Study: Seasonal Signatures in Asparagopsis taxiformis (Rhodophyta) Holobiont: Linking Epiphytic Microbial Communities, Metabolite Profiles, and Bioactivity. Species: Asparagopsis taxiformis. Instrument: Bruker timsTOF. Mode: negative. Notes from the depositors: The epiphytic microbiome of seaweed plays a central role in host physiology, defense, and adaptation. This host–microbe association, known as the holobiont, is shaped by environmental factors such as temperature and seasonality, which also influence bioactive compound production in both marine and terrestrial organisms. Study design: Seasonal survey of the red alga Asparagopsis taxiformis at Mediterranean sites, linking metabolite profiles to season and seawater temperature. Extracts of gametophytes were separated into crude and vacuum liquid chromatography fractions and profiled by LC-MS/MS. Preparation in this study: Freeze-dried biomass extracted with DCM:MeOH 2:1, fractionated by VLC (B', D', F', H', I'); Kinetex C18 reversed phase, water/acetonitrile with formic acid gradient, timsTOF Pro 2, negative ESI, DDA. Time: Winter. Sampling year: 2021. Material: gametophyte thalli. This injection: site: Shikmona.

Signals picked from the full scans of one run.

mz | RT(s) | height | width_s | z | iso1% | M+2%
485.2761 | 415 | 3.0e3 | 8 | - | - | -
325.1444 | 415 | 2.9e3 | 5 | - | - | -
144.9648 | 415 | 1.7e3 | 52 | - | - | -
523.0978 | 417 | 2.4e3 | 8 | - | - | -
563.0897 | 417 | 1.6e3 | 8 | - | - | -
279.1637 | 418 | 1.5e3 | 8 | - | - | -
318.2172 | 419 | 2.2e3 | 14 | - | - | -
227.2017 | 419 | 1.2e3 | 13 | - | - | -
357.2074 | 420 | 4.0e3 | 7 | - | - | -
337.1663 | 422 | 4.4e3 | 7 | - | - | -
281.1739 | 422 | 4.2e3 | 6 | - | - | -
451.1723 | 422 | 3.6e3 | 20 | - | - | -
274.1817 | 422 | 3.6e3 | 10 | - | - | -
217.1810 | 422 | 3.6e3 | 6 | - | - | -
281.2122 | 422 | 3.6e3 | 9 | - | - | -
365.1652 | 422 | 3.3e3 | 22 | - | - | -
429.1906 | 422 | 2.5e3 | 13 | - | - | -
363.2195 | 422 | 1.8e3 | 17 | - | - | -
363.1746 | 422 | 1.5e3 | 16 | - | - | -
557.1373 | 423 | 1.5e3 | 9 | - | - | -
470.7251 | 425 | 4.0e3 | 13 | - | - | -
387.2186 | 425 | 1.9e3 | 17 | - | - | -
427.2112 | 425 | 1.7e3 | 17 | - | - | -
286.2391 | 426 | 3.6e3 | 6 | - | - | -
411.1805 | 428 | 1.4e3 | 10 | - | - | -
321.2443 | 429 | 2.1e3 | 7 | - | - | -
449.1593 | 431 | 4.2e3 | 10 | - | - | -
383.1874 | 431 | 3.5e3 | 8 | - | - | -
407.1883 | 431 | 3.0e3 | 7 | - | - | -
383.1436 | 431 | 1.8e3 | 7 | - | - | -
449.2543 | 431 | 1.8e3 | 5 | - | - | -
487.2909 | 431 | 1.8e3 | 10 | - | - | -
447.1795 | 432 | 2.3e3 | 7 | - | - | -
605.3543 | 433 | 2.7e3 | 7 | - | - | -
685.3802 | 434 | 3.1e3 | 7 | - | - | -
443.2068 | 436 | 3.8e3 | 11 | - | - | -
359.2628 | 436 | 1.2e3 | 12 | - | - | -
465.1878 | 437 | 3.8e3 | 14 | - | - | -
459.2752 | 437 | 2.4e3 | 5 | - | - | -
383.2442 | 437 | 2.3e3 | 11 | - | - | -
